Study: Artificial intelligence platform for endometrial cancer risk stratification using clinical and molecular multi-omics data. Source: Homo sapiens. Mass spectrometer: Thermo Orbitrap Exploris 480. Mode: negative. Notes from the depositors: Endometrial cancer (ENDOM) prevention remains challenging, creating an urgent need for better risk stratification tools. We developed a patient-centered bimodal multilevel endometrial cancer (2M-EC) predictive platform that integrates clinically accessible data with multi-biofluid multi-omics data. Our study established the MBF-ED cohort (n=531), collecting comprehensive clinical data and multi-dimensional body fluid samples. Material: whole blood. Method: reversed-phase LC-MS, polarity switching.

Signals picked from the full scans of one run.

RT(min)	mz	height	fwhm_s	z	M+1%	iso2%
8.05	804.538	1.5e6	3	1	52	-
8.05	541.374	8.8e5	5	-	-	-
8.07	253.217	5.0e6	7	1	20	-
8.07	538.315	4.9e6	5	1	23	-
8.07	555.304	4.3e6	7	-	-	-
8.07	634.333	2.1e6	5	1	37	-
8.07	443.280	2.1e6	3	1	33	-
8.07	528.286	1.7e6	5	-	-	-
8.07	433.332	1.6e6	5	1	27	-
8.07	878.553	1.1e6	3	1	66	-
8.07	377.211	1.0e6	3	-	-	-
8.07	493.258	8.8e5	6	-	-	-
8.07	262.620	8.5e5	10	-	-	-
8.07	1045.644	7.9e5	5	-	-	-
8.07	321.243	7.0e5	7	-	-	-
8.07	595.385	6.6e5	5	-	-	-
8.08	629.321	7.1e6	3	1	34	7
8.08	612.330	5.4e6	3	1	40	11
8.08	343.228	3.8e6	3	1	21	-
8.08	708.349	2.6e6	4	1	37	-
8.08	209.155	2.3e6	5	1	14	-
8.08	1119.662	2.3e6	3	1	56	-
8.08	451.306	2.2e6	14	-	-	-
8.08	602.302	2.2e6	3	1	31	30
8.08	583.327	1.8e6	6	1	23	-
8.08	355.249	1.7e6	9	1	28	-
8.08	577.374	1.5e6	5	-	-	-
8.08	365.269	1.1e6	4	-	-	-
8.08	567.272	7.1e5	4	-	-	-
8.08	764.485	6.7e5	3	-	-	-
8.09	333.154	7.9e5	5	-	-	-
8.09	529.353	6.5e5	4	-	-	-
8.10	377.199	1.9e6	7	1	28	-
8.10	383.280	1.1e6	3	1	32	-
8.10	407.244	1.0e6	5	1	27	-
8.10	397.259	9.3e5	6	-	-	-
8.10	329.169	7.7e5	5	-	-	-
8.11	149.009	2.0e6	3	-	-	-
8.11	211.170	1.8e6	4	-	-	-
8.11	301.157	1.3e6	5	-	-	-
